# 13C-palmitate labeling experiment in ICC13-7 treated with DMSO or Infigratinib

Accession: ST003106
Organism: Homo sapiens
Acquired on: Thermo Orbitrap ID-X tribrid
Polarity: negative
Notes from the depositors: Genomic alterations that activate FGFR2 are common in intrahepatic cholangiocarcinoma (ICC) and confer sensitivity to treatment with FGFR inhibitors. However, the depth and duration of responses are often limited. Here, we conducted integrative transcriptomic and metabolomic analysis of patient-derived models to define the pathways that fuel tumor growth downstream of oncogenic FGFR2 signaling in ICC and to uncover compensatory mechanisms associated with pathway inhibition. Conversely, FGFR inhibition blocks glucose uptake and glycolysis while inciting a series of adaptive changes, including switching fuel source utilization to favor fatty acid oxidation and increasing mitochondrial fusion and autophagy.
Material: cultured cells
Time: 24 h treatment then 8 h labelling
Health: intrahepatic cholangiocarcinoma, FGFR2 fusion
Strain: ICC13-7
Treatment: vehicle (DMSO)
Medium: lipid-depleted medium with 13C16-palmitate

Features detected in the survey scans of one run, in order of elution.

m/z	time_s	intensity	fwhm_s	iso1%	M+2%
131.091	534	9.3e5	14	3	-
215.090	534	8.9e5	18	7	-
71.025	534	5.9e5	18	-	-
135.895	534	4.9e5	22	-	-
143.057	534	4.1e5	28	-	-
419.187	534	3.1e5	18	-	-
407.131	534	2.2e5	32	15	27
167.034	534	2.1e5	14	4	31
132.900	534	2.0e5	22	-	-
262.152	534	1.9e5	18	-	-
227.090	534	1.7e5	23	-	-
418.217	534	1.3e5	23	-	-
575.251	534	1.3e5	18	-	-
288.119	534	9.9e4	23	-	-
131.058	535	4.6e5	10	15	-
137.105	535	4.5e5	9	-	-
124.991	535	2.7e5	23	7	11
176.047	535	1.4e5	14	-	-
131.057	538	1.6e6	13	4	-
323.099	538	1.1e6	23	6	31
131.091	538	9.8e5	17	3	-
162.023	538	8.0e5	17	-	-
135.895	538	5.8e5	14	6	35
116.929	538	5.6e5	18	-	-
395.131	538	5.5e5	23	11	34
176.043	538	2.9e5	18	-	-
132.900	538	2.4e5	18	-	-
123.902	538	1.4e5	46	-	-
287.126	538	1.1e5	18	-	-
135.895	539	2.8e5	18	11	71
167.034	539	2.2e5	9	-	-
132.900	539	9.8e4	14	-	-
137.104	543	7.7e5	14	-	-
215.090	543	5.0e5	14	-	-
193.054	543	3.6e5	17	-	-
479.163	543	1.6e5	46	13	32
135.895	544	6.7e5	9	5	2
128.035	548	1.4e6	13	16	-
162.023	548	2.5e5	14	-	-
431.187	552	8.6e5	23	10	-
148.044	552	5.3e5	5	-	-
116.928	552	4.6e5	23	-	-
251.066	552	2.8e5	18	-	-
467.163	552	2.7e5	23	-	-
175.043	553	1.7e6	9	7	1
124.991	553	3.2e5	14	-	-
116.928	553	1.9e5	18	-	-
76.970	557	8.8e5	102	-	-
236.060	557	4.7e5	18	9	4
238.067	557	1.6e5	23	-	-
503.219	557	1.3e5	46	-	-
148.044	558	1.2e6	9	5	-
135.895	558	6.6e5	18	7	30
132.900	558	2.8e5	22	-	-
94.981	561	1.7e6	32	-	-
129.039	561	1.7e6	9	9	1
116.929	561	3.9e5	22	-	-
340.107	561	1.7e5	23	-	-
175.045	561	1.5e5	5	-	-
150.017	561	1.1e5	9	8	4
148.044	562	9.7e5	18	6	5
154.058	562	2.3e5	17	-	-
164.012	562	1.5e5	14	5	35
239.087	566	5.3e5	14	-	-
351.141	566	2.4e5	18	-	-
150.017	566	1.3e5	9	6	-
148.044	567	1.1e6	13	5	4
129.039	567	1.0e6	9	5	16
164.012	567	1.9e5	18	4	28
203.083	570	1.1e6	23	12	-
216.114	570	6.0e5	18	-	-
460.197	570	3.2e5	23	18	-
132.049	570	1.1e5	13	-	-
217.083	570	1.1e5	23	-	-
135.895	571	3.7e5	17	-	-
449.163	575	3.2e5	47	-	-
134.896	575	2.4e5	14	-	-
525.221	575	1.3e5	19	-	-
143.057	575	1.3e5	18	-	-
129.039	576	2.7e5	19	-	-
175.043	580	1.4e6	27	-	-
136.892	580	7.7e5	14	-	-
130.087	580	2.9e5	14	-	-
134.896	580	1.2e5	9	-	-
134.895	581	4.5e5	9	-	-
175.044	581	2.6e5	10	-	-
136.892	581	1.6e5	9	-	-
134.895	584	1.3e6	14	-	-
237.094	584	7.7e5	33	-	-
128.037	584	2.7e5	14	-	-
187.072	584	1.5e5	6	-	-
237.079	584	1.4e5	28	-	-
189.079	584	1.1e5	11	-	-
255.233	584	1.1e5	121	-	-
175.043	585	2.2e5	10	-	-
79.957	590	1.3e5	14	-	-
79.957	590	1.0e5	24	-	-
128.035	590	1.5e6	10	-	-
134.895	590	1.0e6	10	-	-
136.892	590	4.1e5	10	-	-
116.928	590	2.0e5	14	-	-
130.087	590	1.9e5	14	-	-
148.052	590	9.8e4	10	-	-
299.092	594	1.3e6	33	9	6
187.072	594	1.2e6	10	-	-
441.188	594	1.1e6	18	12	-
477.186	594	7.7e5	28	15	-
146.046	594	5.1e5	10	-	-
135.895	594	1.8e5	28	-	-
123.902	594	1.3e5	18	-	-
189.079	595	9.8e5	10	5	-
134.895	595	7.1e5	19	-	-
238.088	599	1.4e6	28	10	69
713.288	599	9.0e5	33	26	-
146.046	599	8.5e5	14	11	22
116.072	599	7.5e5	14	-	-
237.097	599	5.1e5	24	-	-
237.082	599	3.3e5	24	-	-
237.099	599	2.7e5	33	-	-
427.178	599	2.7e5	14	-	-
951.386	599	2.1e5	33	-	-
237.084	599	2.1e5	38	-	-
237.110	599	1.2e5	14	-	-
679.287	599	1.2e5	18	-	-
477.196	599	1.0e5	28	-	-
189.079	603	1.8e6	14	8	-
116.072	603	1.7e6	14	-	-
239.097	603	9.2e5	28	14	7
425.171	603	5.1e5	18	-	-
237.098	603	2.8e5	23	-	-
259.073	603	1.9e5	51	-	-
497.172	603	1.7e5	18	-	-
202.081	603	1.6e5	13	-	-
74.025	603	1.2e5	14	-	-
143.057	603	1.0e5	14	-	-
146.046	604	1.6e6	9	6	1
134.895	604	1.4e6	18	-	-
175.043	604	3.8e5	13	21	2
98.967	608	1.5e6	23	-	-
114.056	608	9.9e5	9	-	-
122.085	608	2.5e5	14	-	-
151.061	608	2.2e5	22	-	-
96.971	608	2.1e5	18	-	-
130.087	608	1.9e5	32	-	-
295.050	608	1.8e5	18	-	-
287.122	608	1.4e5	18	-	-
153.869	608	1.1e5	9	-	-
175.043	613	1.2e6	14	7	3
135.895	613	9.3e5	9	4	31
247.041	613	6.5e5	14	-	-
132.900	613	3.9e5	9	-	-
187.038	613	3.4e5	9	-	-
395.131	613	2.1e5	27	9	30
383.131	613	2.0e5	18	-	-
359.154	613	1.2e5	27	10	-
146.046	613	6.4e5	8	15	-
151.061	613	4.8e5	17	5	-
116.929	613	2.5e5	18	-	-
144.030	613	1.8e5	23	5	2
130.087	613	1.6e5	9	-	-
114.056	617	1.8e6	9	5	1
135.895	617	8.4e5	14	5	34
103.015	617	2.4e5	9	-	-
216.099	617	2.0e5	18	8	-
94.925	617	1.6e5	18	-	-
203.067	617	1.2e5	23	-	-
120.070	617	1.2e5	9	-	-
114.056	618	1.1e6	23	8	2
187.038	618	8.8e5	9	5	35
135.895	618	5.3e5	17	8	50
116.072	618	3.9e5	18	-	-
144.030	618	1.2e5	9	-	-
175.043	623	8.8e5	23	-	-
187.038	623	8.4e5	17	5	36
151.061	623	4.9e5	14	-	-
103.015	623	1.4e5	24	-	-
171.066	626	3.1e5	5	8	-
249.038	626	2.6e5	46	10	-
116.929	626	2.4e5	9	-	-
313.096	631	5.2e5	18	-	-
92.928	631	3.1e5	46	-	-
275.122	631	1.7e5	18	-	-
215.090	631	1.6e5	18	-	-
143.057	631	1.4e5	23	-	-
312.102	631	1.2e5	18	-	-
135.895	632	7.6e5	14	5	21
171.066	636	4.2e5	14	-	-
202.080	636	4.2e5	14	-	-
132.900	636	3.4e5	37	-	-
130.087	636	1.9e5	18	7	-
196.075	640	2.5e5	10	-	-
231.015	640	1.9e5	18	-	-
157.037	640	1.5e5	5	13	-
455.163	640	1.2e5	23	-	-
467.163	640	1.2e5	32	-	-
135.895	641	9.1e5	17	5	1
114.020	641	2.3e5	17	-	-
157.053	645	1.2e6	14	5	-
175.043	645	4.9e5	9	-	-
157.037	645	4.2e5	13	5	-
209.033	645	2.8e5	23	6	37
131.046	645	2.7e5	14	-	-
130.087	645	1.5e5	24	-	-
211.040	645	1.4e5	18	-	-
349.127	645	1.1e5	18	-	-
96.009	645	1.0e5	23	-	-
347.121	645	1.0e5	18	-	-
101.024	649	1.6e6	10	2	-
222.098	649	1.2e6	18	7	1
215.033	649	5.0e5	14	-	-
180.067	649	2.9e5	5	-	-
234.048	649	1.8e5	23	-	-
73.029	649	1.7e5	18	-	-
147.086	649	1.5e5	10	-	-
174.060	650	1.2e6	9	-	-
155.046	650	1.2e6	14	6	-
197.078	650	2.9e5	13	-	-
132.900	650	2.6e5	14	-	-
157.053	654	4.6e5	18	-	-
212.075	654	4.3e5	28	-	-
232.051	654	3.1e5	23	-	-
70.946	654	1.8e5	18	-	-
190.094	654	1.7e5	5	-	-
181.070	654	1.3e5	5	4	-
175.063	655	1.5e6	15	8	-
135.895	658	5.7e5	14	4	30
155.046	658	3.5e5	9	-	-
179.056	658	2.7e5	10	8	-
190.094	658	2.3e5	9	-	-
383.131	658	1.7e5	19	-	-
87.973	658	1.0e5	19	-	-
216.043	658	1.0e5	19	-	-
180.067	659	8.1e5	9	18	1
135.895	659	2.4e5	9	9	71
175.043	659	1.2e5	14	-	-
132.900	659	1.0e5	15	-	-
180.067	663	1.0e6	9	15	1
247.041	663	9.5e5	42	5	1
376.118	663	9.1e5	19	15	23
135.895	663	5.8e5	19	4	29
216.036	663	4.0e5	23	16	30
132.900	663	2.7e5	19	-	-
146.082	663	2.3e5	9	-	-
302.055	663	2.0e5	19	-	-
390.134	663	1.6e5	19	-	-
142.973	663	1.2e5	14	-	-
208.935	663	1.0e5	28	-	-
116.929	664	1.6e5	28	-	-
136.892	668	1.2e6	14	-	-
202.079	668	1.6e5	9	-	-
179.056	668	1.3e5	15	-	-
135.895	669	2.6e5	28	0	-
142.973	672	2.9e5	10	-	-
76.970	672	1.8e5	29	-	-
195.976	672	1.6e5	19	-	-
136.892	673	1.1e6	13	-	-
291.060	677	6.0e5	19	8	3
212.023	677	4.6e5	19	-	-
135.895	677	3.3e5	14	3	22
386.103	677	3.1e5	33	21	21
134.895	677	1.5e5	10	-	-
72.943	682	6.1e5	29	-	-
175.043	682	1.6e5	18	-	-
134.895	683	1.1e6	10	1	73
142.973	687	6.3e5	19	-	-
94.925	687	3.9e5	52	-	-
89.970	687	2.7e5	29	-	-
197.973	687	1.9e5	24	-	-
135.895	688	1.2e5	16	-	-
149.045	688	1.2e5	10	5	-
92.928	692	5.6e5	49	-	-
74.940	692	1.5e5	25	-	-
134.895	692	7.8e5	15	-	-
135.895	692	1.9e5	29	2	13
72.943	697	1.4e6	30	-	-
140.976	697	1.1e6	29	-	-
195.976	697	8.1e5	25	-	-
193.979	697	6.9e5	35	-	-
196.074	697	1.8e5	10	8	-
134.895	697	1.4e6	20	1	32
134.895	697	6.3e5	20	2	72
292.072	702	8.4e5	15	-	-
144.970	702	3.9e5	25	-	-
303.980	702	1.9e5	20	-	-
134.895	702	6.3e5	10	2	73
142.973	707	1.3e6	30	-	-
70.946	707	1.3e6	34	-	-
217.048	707	1.0e6	15	-	-
134.895	707	9.9e5	9	1	46
245.043	707	7.1e5	20	-	-
293.076	707	7.0e5	15	13	36
216.036	707	6.3e5	34	4	2
219.045	707	2.9e5	15	-	-
248.979	707	2.1e5	34	-	-
250.976	707	1.7e5	34	-	-
246.982	707	1.3e5	34	-	-
462.989	707	1.2e5	34	-	-
299.985	707	1.2e5	34	-	-
140.976	712	1.5e6	25	-	-
128.035	712	8.0e5	15	-	-
123.949	712	3.3e5	16	-	-
106.923	712	2.0e5	24	-	-
112.986	712	1.6e5	6	-	-
144.870	712	1.4e5	6	-	-
329.483	712	1.3e5	25	-	-
166.039	712	1.3e5	6	-	-
137.024	712	1.2e5	6	-	-
129.056	712	1.0e5	43	4	-
354.986	712	1.0e5	29	-	-
87.973	717	9.0e5	39	-	-
89.970	717	6.1e5	24	-	-
197.973	717	4.2e5	29	-	-
108.920	717	2.1e5	35	-	-
168.036	717	2.1e5	10	-	-
167.021	717	1.0e5	9	-	-
356.983	717	1.0e5	29	-	-
130.062	717	1.4e6	10	4	-
166.039	717	6.6e5	13	-	-
164.012	717	5.2e5	10	4	28
144.030	717	4.0e5	14	3	-
112.986	717	3.5e5	13	-	-
125.946	717	3.3e5	25	-	-
117.019	717	2.7e5	14	5	8
129.039	717	1.9e5	14	9	25
164.840	717	1.6e5	10	-	-
144.870	717	1.3e5	13	-	-
162.842	717	1.3e5	10	-	-
146.867	717	1.3e5	10	-	-
88.040	721	9.7e5	32	-	-
118.051	721	8.3e5	5	5	-
123.949	721	3.5e5	8	-	-
202.016	721	1.5e5	14	-	-
117.019	721	1.3e5	18	11	16
96.971	721	1.0e5	24	-	-
118.051	722	1.3e6	9	3	-
130.062	722	1.2e6	19	5	-
134.895	722	7.8e5	10	1	13
166.028	722	2.9e5	9	6	29
168.036	722	1.5e5	10	-	-
134.895	726	1.9e6	9	0	57
195.051	726	5.9e5	9	7	-
118.051	726	4.1e5	14	10	-
165.040	726	3.9e5	13	-	-
99.926	726	3.4e5	18	-	-
135.895	726	1.7e5	5	13	64
195.051	726	9.6e5	14	4	-
130.062	726	5.9e5	9	-	-
181.966	726	1.5e5	9	-	-
132.900	726	1.5e5	13	-	-
112.986	726	1.5e5	14	-	-
125.011	730	1.6e6	8	-	-
89.024	730	1.5e6	18	3	-
108.012	730	4.2e5	5	5	14
130.051	730	3.5e5	40	7	1
116.929	730	1.2e5	9	-	-
130.087	731	1.5e5	9	-	-
165.019	731	1.0e5	15	8	-
119.976	735	1.0e6	9	-	-
212.075	735	6.7e5	23	-	-
367.105	735	6.4e5	18	13	-
127.051	735	5.6e5	5	1	-
130.051	735	5.3e5	10	4	1
168.043	735	4.1e5	5	8	-
175.043	735	4.0e5	5	-	-
366.109	735	1.7e5	18	-	-
318.096	735	1.6e5	14	-	-
112.052	735	1.2e5	9	-	-
171.006	735	1.2e5	13	-	-
241.012	735	1.1e5	23	-	-
134.895	736	5.5e5	14	-	-
108.012	736	3.8e5	9	5	15
119.976	736	1.5e5	9	-	-
130.051	736	1.2e5	9	16	4
146.065	739	1.8e6	8	10	1
98.967	739	1.7e6	18	-	-
136.892	739	3.8e5	8	-	-
76.970	739	3.8e5	18	-	-
145.063	739	2.8e5	13	14	4
325.125	739	2.3e5	14	-	-
314.112	739	2.1e5	14	-	-
130.087	739	1.6e5	46	-	-
152.073	739	1.6e5	10	-	-
255.233	739	1.6e5	97	20	-
181.039	739	1.2e5	9	-	-
168.043	740	7.0e5	13	5	-
108.012	740	5.0e5	9	-	-
175.043	740	4.1e5	17	-	-
128.035	740	3.7e5	14	-	-
131.046	740	2.3e5	14	-	-
116.929	740	2.0e5	14	-	-
114.056	740	1.2e5	18	7	-
112.052	740	1.2e5	27	4	-
128.055	740	1.0e5	14	-	-
313.113	744	4.3e5	18	10	-
167.044	744	3.5e5	23	4	10
113.036	744	3.4e5	8	-	-
291.131	744	3.2e5	18	-	-
119.976	744	2.9e5	14	-	-
152.073	744	2.0e5	13	-	-
109.041	744	2.0e5	13	-	-
